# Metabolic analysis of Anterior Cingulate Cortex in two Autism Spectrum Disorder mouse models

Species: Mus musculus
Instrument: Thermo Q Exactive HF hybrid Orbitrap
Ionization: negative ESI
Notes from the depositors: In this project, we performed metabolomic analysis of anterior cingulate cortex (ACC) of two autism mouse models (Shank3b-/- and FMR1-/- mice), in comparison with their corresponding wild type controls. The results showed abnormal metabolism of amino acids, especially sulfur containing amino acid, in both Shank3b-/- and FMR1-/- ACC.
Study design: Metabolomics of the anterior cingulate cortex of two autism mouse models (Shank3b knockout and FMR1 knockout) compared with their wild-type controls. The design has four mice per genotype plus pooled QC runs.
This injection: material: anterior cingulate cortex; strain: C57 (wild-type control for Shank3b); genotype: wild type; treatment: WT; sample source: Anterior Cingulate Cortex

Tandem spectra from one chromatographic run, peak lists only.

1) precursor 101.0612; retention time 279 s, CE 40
strong (>30%): 101.0611
weak (<5%): 80.9722

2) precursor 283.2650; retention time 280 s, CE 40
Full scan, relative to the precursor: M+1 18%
strong (>30%): 283.2650
weak (<5%): 70.8154

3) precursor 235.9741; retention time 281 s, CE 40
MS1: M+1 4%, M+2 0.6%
strong (>30%): 59.0140
medium (5-30%): 191.9845 235.9740
weak (<5%): 208.9509

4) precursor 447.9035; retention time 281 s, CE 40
strong (>30%): 363.8817 346.0806 302.3013 235.1671 191.1352 334.2506 82.9216

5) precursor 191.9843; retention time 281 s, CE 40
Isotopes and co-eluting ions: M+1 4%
strong (>30%): 59.0140
medium (5-30%): 107.9264
weak (<5%): 99.9263

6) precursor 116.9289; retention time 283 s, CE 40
strong (>30%): 116.9289 99.9261
weak (<5%): 100.9263

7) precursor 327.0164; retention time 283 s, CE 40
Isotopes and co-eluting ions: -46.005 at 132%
strong (>30%): 257.7208 98.0703 152.0425 141.8513

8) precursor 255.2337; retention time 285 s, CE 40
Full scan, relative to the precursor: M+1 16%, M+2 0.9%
strong (>30%): 255.2337
weak (<5%): 63.8078

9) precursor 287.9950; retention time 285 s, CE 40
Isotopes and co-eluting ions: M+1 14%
strong (>30%): 59.0140
medium (5-30%): 228.4019 78.4339 53.6678 182.6613 137.0661 84.3016

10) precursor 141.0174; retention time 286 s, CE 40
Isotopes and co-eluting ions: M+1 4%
strong (>30%): 59.0141
medium (5-30%): 110.9106 78.8602 129.2771 68.7660 69.1058 93.1569 74.3203 71.5170

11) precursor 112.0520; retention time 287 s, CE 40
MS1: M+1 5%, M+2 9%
strong (>30%): 112.0520
weak (<5%): 72.3590 55.3165 68.2026 57.1832

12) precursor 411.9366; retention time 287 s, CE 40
strong (>30%): 59.0140 235.9741
medium (5-30%): 234.9772 217.9425 99.9263 306.1646 103.0633 190.8790 80.9660 208.7554 148.1638

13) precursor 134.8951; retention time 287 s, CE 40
strong (>30%): 134.8951
medium (5-30%): 99.9263
weak (<5%): 93.1220 102.0539

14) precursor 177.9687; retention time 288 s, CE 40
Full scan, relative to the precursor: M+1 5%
strong (>30%): 59.0140
weak (<5%): 90.9240 151.9527 91.9318 91.9217

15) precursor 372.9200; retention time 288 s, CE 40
strong (>30%): 59.0141 174.9337 115.9208
medium (5-30%): 236.9724 326.0172 65.9957 194.8545 62.0874

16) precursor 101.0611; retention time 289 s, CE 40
strong (>30%): 101.0611 99.9262 100.9263
medium (5-30%): 100.9339
weak (<5%): 101.0247

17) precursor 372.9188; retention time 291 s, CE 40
strong (>30%): 59.0140
medium (5-30%): 236.9732 115.9212 193.9625 80.9763

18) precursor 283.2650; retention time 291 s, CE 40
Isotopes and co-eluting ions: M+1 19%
strong (>30%): 283.2651
weak (<5%): 70.8156

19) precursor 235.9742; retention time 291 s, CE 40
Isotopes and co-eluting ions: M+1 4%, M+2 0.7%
strong (>30%): 59.0140
medium (5-30%): 191.9847 235.9740
weak (<5%): 208.9510

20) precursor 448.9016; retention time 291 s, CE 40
strong (>30%): 389.2723 66.2104 77.3916 284.7498 101.6457 67.2807

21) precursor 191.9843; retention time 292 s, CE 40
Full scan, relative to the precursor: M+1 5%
strong (>30%): 59.0140
medium (5-30%): 107.9267
weak (<5%): 90.9237

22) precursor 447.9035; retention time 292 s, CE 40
strong (>30%): 113.0130 187.4964 154.5259 162.9695 110.3525 93.2358

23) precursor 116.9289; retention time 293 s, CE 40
strong (>30%): 116.9289 99.9261
weak (<5%): 100.9262

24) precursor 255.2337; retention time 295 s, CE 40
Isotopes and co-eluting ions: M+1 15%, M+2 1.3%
strong (>30%): 255.2337
weak (<5%): 80.9651

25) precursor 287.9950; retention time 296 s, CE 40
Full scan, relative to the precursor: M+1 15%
strong (>30%): 59.0141
medium (5-30%): 203.9745 112.1220 134.9677

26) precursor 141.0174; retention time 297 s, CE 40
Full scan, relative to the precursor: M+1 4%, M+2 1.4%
strong (>30%): 59.0140
medium (5-30%): 97.7423 122.1674 91.9610 65.1398 52.1499 104.7999

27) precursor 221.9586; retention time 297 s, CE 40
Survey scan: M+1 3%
strong (>30%): 59.0140 177.9687
medium (5-30%): 94.2225 69.3073 61.9943 92.1502 52.6267

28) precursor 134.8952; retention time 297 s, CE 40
strong (>30%): 134.8950
medium (5-30%): 99.9259
weak (<5%): 129.9030

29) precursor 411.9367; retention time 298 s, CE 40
strong (>30%): 59.0140 235.9738
medium (5-30%): 234.9754 234.8647 136.0572 101.1293 196.2424

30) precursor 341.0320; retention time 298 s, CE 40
strong (>30%): 281.0105 213.1835 67.9098 71.0269

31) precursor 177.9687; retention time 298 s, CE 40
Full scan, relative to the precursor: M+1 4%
strong (>30%): 59.0140
weak (<5%): 90.9237 151.9531 177.9688 91.9319

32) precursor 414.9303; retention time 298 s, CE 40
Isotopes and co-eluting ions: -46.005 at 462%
strong (>30%): 59.0140 286.3584 346.1819 80.9684 61.8923

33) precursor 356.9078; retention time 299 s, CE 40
strong (>30%): 59.0140 302.2936 340.2974 177.9687

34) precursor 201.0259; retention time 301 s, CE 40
strong (>30%): 59.0141 99.9261
medium (5-30%): 201.0262 158.8937 159.8946
weak (<5%): 157.0364 100.9261 159.0156 125.0976

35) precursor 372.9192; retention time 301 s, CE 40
strong (>30%): 59.0142
medium (5-30%): 236.9734 339.2390 302.2788 174.9344 315.9473 104.1183

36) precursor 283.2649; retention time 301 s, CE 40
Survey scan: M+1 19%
strong (>30%): 283.2650
weak (<5%): 151.0264

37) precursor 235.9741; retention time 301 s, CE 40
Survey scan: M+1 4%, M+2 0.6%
strong (>30%): 59.0140
medium (5-30%): 191.9846 235.9740
weak (<5%): 208.9511

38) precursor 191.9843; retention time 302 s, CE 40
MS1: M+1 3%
strong (>30%): 59.0141
weak (<5%): 107.9268 90.9239

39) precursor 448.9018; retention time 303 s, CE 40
strong (>30%): 346.8701 73.0704 56.2205 78.0158 74.6875 120.5387 119.5714

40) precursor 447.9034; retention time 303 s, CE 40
strong (>30%): 363.8828 428.6130 118.2597 86.0012 120.8619 54.4224

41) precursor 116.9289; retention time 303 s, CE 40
strong (>30%): 116.9289 99.9261
weak (<5%): 100.9262

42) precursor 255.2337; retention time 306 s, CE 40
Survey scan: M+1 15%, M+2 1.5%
strong (>30%): 255.2337
weak (<5%): 255.1685 255.3172

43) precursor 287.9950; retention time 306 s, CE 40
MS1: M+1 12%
strong (>30%): 59.0141
medium (5-30%): 227.9743 96.1983 92.1982 170.7487 233.6261 244.0910 129.8184 209.3036 66.5160

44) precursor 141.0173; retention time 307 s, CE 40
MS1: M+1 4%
strong (>30%): 59.0140
medium (5-30%): 80.9638 107.8034 96.1537

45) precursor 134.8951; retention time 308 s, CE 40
strong (>30%): 134.8951
medium (5-30%): 99.9263
weak (<5%): 111.1034

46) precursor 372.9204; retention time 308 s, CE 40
strong (>30%): 59.0141 174.9344 236.9727
medium (5-30%): 115.9212 230.8771 269.3293 87.9561

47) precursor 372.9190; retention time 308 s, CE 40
strong (>30%): 59.0140
medium (5-30%): 115.9209 236.9716 174.9329 54.9051

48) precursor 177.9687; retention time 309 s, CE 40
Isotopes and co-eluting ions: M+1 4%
strong (>30%): 59.0140
weak (<5%): 90.9237 91.9319 177.9685 151.9526

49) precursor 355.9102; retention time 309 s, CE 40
strong (>30%): 59.0140 302.2809 274.9122 185.9737

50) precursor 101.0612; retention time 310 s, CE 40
strong (>30%): 101.0611
weak (<5%): 73.0764

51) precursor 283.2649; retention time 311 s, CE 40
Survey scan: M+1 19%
strong (>30%): 283.2650
weak (<5%): 151.0264

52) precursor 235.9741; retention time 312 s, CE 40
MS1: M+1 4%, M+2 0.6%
strong (>30%): 59.0140
medium (5-30%): 191.9845 235.9740
weak (<5%): 208.9508

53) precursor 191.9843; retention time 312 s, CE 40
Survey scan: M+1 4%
strong (>30%): 59.0140
medium (5-30%): 107.9263
weak (<5%): 90.9233

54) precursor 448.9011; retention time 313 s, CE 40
strong (>30%): 409.6635 96.8496 315.3477 154.4735 66.2727 55.7452 105.0435 264.5124 112.2829

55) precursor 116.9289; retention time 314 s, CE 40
strong (>30%): 116.9289 99.9261
weak (<5%): 100.9263

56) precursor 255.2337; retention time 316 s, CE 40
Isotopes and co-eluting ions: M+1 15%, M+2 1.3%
strong (>30%): 255.2338
weak (<5%): 255.1698 255.3147

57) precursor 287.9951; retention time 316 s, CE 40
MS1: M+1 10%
strong (>30%): 59.0140
medium (5-30%): 275.5705 197.7088 116.4407 60.2051

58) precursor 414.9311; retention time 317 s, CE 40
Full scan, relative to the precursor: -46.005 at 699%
strong (>30%): 59.0140 104.2252 118.3259 151.5628 71.1626 170.6384 185.9924 53.7672 60.8890

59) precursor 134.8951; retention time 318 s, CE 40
strong (>30%): 134.8951
medium (5-30%): 99.9262
weak (<5%): 51.0219

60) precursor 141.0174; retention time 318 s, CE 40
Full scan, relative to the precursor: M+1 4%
strong (>30%): 59.0140
medium (5-30%): 73.0755 97.8955

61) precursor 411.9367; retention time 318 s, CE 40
strong (>30%): 59.0140 235.9742
medium (5-30%): 234.9753 347.7749 103.8928 52.0548 302.2968

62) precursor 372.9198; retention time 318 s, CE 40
strong (>30%): 59.0140 236.9727
medium (5-30%): 174.9351 302.2806 208.7635 177.1028 64.0397 74.0397 316.1519

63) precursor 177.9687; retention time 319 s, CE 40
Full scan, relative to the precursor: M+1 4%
strong (>30%): 59.0140
weak (<5%): 151.9535 90.9236 91.9316 177.9681
